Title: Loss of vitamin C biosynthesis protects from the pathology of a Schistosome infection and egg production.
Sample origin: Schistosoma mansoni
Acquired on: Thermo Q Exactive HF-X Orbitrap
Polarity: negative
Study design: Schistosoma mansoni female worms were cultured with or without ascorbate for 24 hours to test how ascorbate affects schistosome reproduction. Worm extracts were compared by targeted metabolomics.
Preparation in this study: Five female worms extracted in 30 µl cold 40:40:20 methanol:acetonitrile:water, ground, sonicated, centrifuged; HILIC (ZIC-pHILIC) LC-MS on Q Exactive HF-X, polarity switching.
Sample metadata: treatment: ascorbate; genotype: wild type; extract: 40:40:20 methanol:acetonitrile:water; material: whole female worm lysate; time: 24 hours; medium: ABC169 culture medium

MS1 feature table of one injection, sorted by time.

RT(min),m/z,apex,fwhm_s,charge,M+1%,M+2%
10.78,166.975,1.9e6,12,-,-,-
10.78,78.959,1.7e6,5,-,-,-
10.78,165.058,3.3e5,5,-,-,-
10.78,479.973,1.9e5,10,-,-,-
10.80,156.991,1.4e6,44,-,-,-
10.80,101.024,1.3e6,13,-,-,-
10.80,191.069,3.9e5,5,-,-,-
10.80,501.955,9.3e4,16,-,-,-
10.82,652.047,1.3e5,12,-,-,-
10.82,273.002,9.7e4,9,-,-,-
10.83,184.986,1.5e5,20,-,-,-
10.85,482.961,1.3e6,12,1,13,5
10.85,281.972,3.5e5,10,-,-,-
10.85,564.952,2.4e5,10,-,-,-
10.85,373.971,9.7e4,21,-,-,-
10.87,179.056,2.4e6,23,-,-,-
10.87,304.061,9.2e4,15,-,-,-
10.89,179.014,1.2e6,28,-,-,-
10.89,402.995,3.7e5,12,-,-,-
10.89,371.975,2.7e5,18,-,-,-
10.89,165.059,2.5e5,12,-,-,-
10.89,251.962,2.2e5,14,-,-,-
10.89,504.943,1.8e5,9,-,-,-
10.89,191.003,1.6e5,8,-,-,-
10.89,191.039,9.8e4,16,-,-,-
10.89,202.026,9.6e4,24,-,-,-
10.91,156.991,1.4e6,51,-,-,-
10.91,372.971,1.2e6,18,-,-,-
10.91,191.015,7.6e5,9,-,-,-
10.91,295.993,2.2e5,17,-,-,-
10.91,193.027,1.3e5,13,-,-,-
10.91,374.968,1.0e5,18,-,-,-
10.93,190.970,1.1e6,14,1,6,-
10.93,191.068,7.6e5,6,1,9,-
10.93,154.063,5.0e5,10,-,-,-
10.93,217.016,2.3e5,10,-,-,-
10.93,520.917,9.3e4,10,-,-,-
10.95,87.009,1.4e6,27,-,-,-
10.95,191.024,7.2e5,9,-,-,-
10.95,273.011,6.5e5,12,1,9,18
10.95,168.999,5.2e5,12,1,15,-
10.95,213.002,3.2e5,13,-,-,-
10.95,191.026,3.0e5,18,-,-,-
10.95,191.013,2.7e5,9,-,-,-
10.95,310.979,2.0e5,12,-,-,-
10.95,191.034,1.7e5,12,-,-,-
10.95,273.023,1.0e5,12,-,-,-
10.97,295.005,2.2e5,13,-,-,-
10.97,310.966,2.0e5,7,-,-,-
10.97,308.978,1.3e5,10,-,-,-
10.97,132.982,1.2e5,10,-,-,-
10.97,141.019,1.1e5,27,-,-,-
10.97,103.040,1.0e5,25,-,-,-
10.99,293.997,1.3e6,20,-,-,-
10.99,481.977,4.7e5,10,1,13,-
10.99,147.030,3.7e5,15,-,-,-
10.99,290.968,1.6e5,9,-,-,-
10.99,402.011,1.5e5,13,-,-,-
10.99,211.001,1.0e5,7,-,-,-
10.99,181.054,1.0e5,32,-,-,-
11.01,154.966,5.7e5,15,-,-,-
11.01,281.480,3.0e5,12,-,-,-
11.01,225.408,1.5e5,20,-,-,-
11.01,94.993,1.4e5,35,-,-,-
11.01,228.976,1.1e5,17,-,-,-
11.03,179.056,2.3e6,6,-,-,-
11.03,255.308,1.2e5,117,-,-,-
11.03,306.961,9.1e4,15,-,-,-
11.05,94.981,2.2e6,5,-,-,-
11.05,114.056,2.0e6,39,-,-,-
11.05,101.024,1.3e6,18,-,-,-
11.05,131.083,1.2e6,16,1,5,-
11.05,87.046,4.3e5,6,-,-,-
11.07,136.040,8.9e5,223,-,-,-
11.08,179.056,2.2e6,18,-,-,-
11.10,101.061,1.9e6,15,-,-,-
11.10,213.086,1.2e5,14,-,-,-
11.12,172.970,1.4e5,30,-,-,-
11.12,114.936,1.3e5,12,-,-,-
11.12,159.030,1.0e5,69,-,-,-
11.12,144.975,1.0e5,46,-,-,-
11.14,191.016,2.4e5,8,-,-,-
11.16,154.062,9.6e5,114,-,-,-
11.16,241.012,2.8e5,16,-,-,-
11.16,371.538,1.7e5,13,2,33,-
11.16,744.084,9.1e4,8,-,-,-
11.18,129.019,1.7e6,20,1,4,-
11.18,85.029,8.6e5,23,-,-,-
11.18,190.972,1.2e5,27,-,-,-
11.20,340.924,1.1e5,19,-,-,-
11.22,88.040,2.7e6,13,-,-,-
11.22,156.895,2.5e5,9,-,-,-
11.22,158.893,1.2e5,13,-,-,-
11.22,361.974,9.7e4,10,-,-,-
11.22,174.947,9.6e4,31,-,-,-
11.24,240.871,7.4e5,12,-,-,-
11.24,237.871,4.8e5,12,-,-,-
11.24,239.872,3.0e5,12,-,-,-
11.24,160.893,2.9e5,8,-,-,-
11.24,242.873,2.9e5,10,-,-,-
11.24,236.871,2.8e5,9,-,-,-
11.24,164.896,1.6e5,9,-,-,-
11.24,161.894,1.4e5,9,-,-,-
11.24,202.943,1.3e5,19,-,-,-
11.26,120.038,5.4e5,213,-,-,-
11.26,238.870,5.4e5,10,-,-,-
11.26,234.872,4.4e5,12,-,-,-
11.26,162.894,4.1e5,9,-,-,-
11.26,159.894,2.8e5,9,-,-,-
11.26,414.887,1.6e5,8,-,-,-
11.26,318.848,9.1e4,10,-,-,-
11.28,360.971,9.6e5,14,-,-,-
11.28,376.945,4.4e5,14,-,-,-
11.28,175.025,1.5e5,12,-,-,-
11.28,442.974,9.4e4,18,-,-,-
11.30,166.054,5.1e5,61,-,-,-
11.30,185.082,1.3e5,49,-,-,-
11.32,94.994,1.3e5,5,-,-,-
11.37,165.058,2.9e5,34,-,-,-
11.37,165.015,2.4e5,16,-,-,-
11.37,94.993,1.4e5,8,-,-,-
11.39,101.061,2.2e6,10,-,-,-
11.39,485.199,1.3e6,17,-,-,-
11.41,567.202,1.0e5,15,-,-,-
11.43,369.000,3.2e5,14,-,-,-
11.45,486.202,2.4e5,17,1,29,-
11.49,543.953,2.6e5,13,-,-,-
11.49,119.011,1.4e5,46,-,-,-
11.51,88.040,2.7e6,16,-,-,-
11.51,521.983,1.6e6,14,1,11,-
11.51,271.473,5.8e5,14,2,23,-
11.53,272.472,1.4e5,10,-,-,-
11.53,559.939,9.2e4,14,-,-,-
11.55,442.017,5.9e5,13,1,11,-
11.55,603.974,3.4e5,12,1,22,-
11.57,114.056,1.7e6,7,-,-,-
11.57,301.483,6.0e5,12,2,28,-
11.57,191.023,2.0e5,14,-,-,-
11.57,543.965,1.9e5,14,-,-,-
11.57,147.030,1.1e5,6,-,-,-
11.59,165.059,2.6e5,15,-,-,-
11.59,323.146,2.0e5,17,-,-,-
11.60,255.225,1.2e5,50,-,-,-
11.62,141.019,9.7e4,34,-,-,-
11.64,230.530,3.0e5,12,2,19,-
11.64,191.024,1.3e5,9,-,-,-
11.66,114.056,1.7e6,9,-,-,-
11.66,462.067,3.1e5,8,-,-,-
11.68,89.026,1.9e5,9,-,-,-
11.68,350.861,1.6e5,29,1,35,-
11.70,194.910,2.5e5,13,-,-,-
11.72,274.880,1.5e5,28,-,-,-
11.74,166.023,2.3e6,7,-,-,-
11.74,135.895,1.6e5,14,-,-,-
11.74,118.927,1.4e5,23,-,-,-
11.74,147.030,9.4e4,38,-,-,-
11.76,88.040,2.6e6,9,-,-,-
11.76,318.512,1.4e5,9,-,-,-
11.78,255.237,2.7e5,14,1,14,-
11.78,246.981,1.3e5,34,-,-,-
11.80,179.056,2.7e6,27,-,-,-
11.80,134.895,1.3e6,29,-,-,-
11.80,136.892,3.9e5,31,-,-,-
11.80,264.945,2.7e5,35,-,-,-
11.80,579.027,2.2e5,12,-,-,-
11.80,196.905,1.8e5,19,-,-,-
11.80,216.854,1.7e5,24,-,-,-
11.86,170.833,1.4e5,22,-,-,-
11.88,165.059,3.0e5,22,-,-,-
11.88,94.993,1.6e5,20,-,-,-
11.88,176.895,9.5e4,25,-,-,-
11.88,168.836,9.0e4,25,-,-,-
11.89,262.955,1.4e5,64,-,-,-
11.89,220.945,1.2e5,16,-,-,-
11.93,179.014,2.4e6,54,-,-,-
11.93,156.991,1.4e6,12,-,-,-
11.95,88.042,1.4e5,5,-,-,-
11.97,101.061,2.2e6,28,-,-,-
11.97,257.240,1.6e5,113,-,-,-
12.01,74.025,3.8e5,45,-,-,-
12.01,121.039,1.1e5,36,-,-,-
12.01,194.910,9.0e4,13,-,-,-
12.05,94.993,2.1e5,16,-,-,-
12.05,159.066,1.0e5,73,-,-,-
12.07,142.996,1.4e5,29,-,-,-
12.07,127.040,9.7e4,9,-,-,-
12.07,141.019,9.4e4,7,-,-,-
12.09,179.014,2.8e6,13,-,-,-
12.09,166.023,2.6e6,67,-,-,-
12.09,156.991,1.7e6,38,-,-,-
12.09,101.024,1.3e6,27,-,-,-
12.09,166.054,5.8e5,105,-,-,-
12.09,165.058,3.7e5,12,-,-,-
12.09,165.015,2.9e5,6,-,-,-
12.09,388.945,1.5e5,16,-,-,-
12.11,165.015,2.4e5,17,-,-,-
12.11,194.901,1.5e5,9,-,-,-
12.13,88.040,2.4e6,10,-,-,-
12.13,313.186,5.3e5,17,1,18,-
12.13,255.237,2.4e5,11,-,-,-
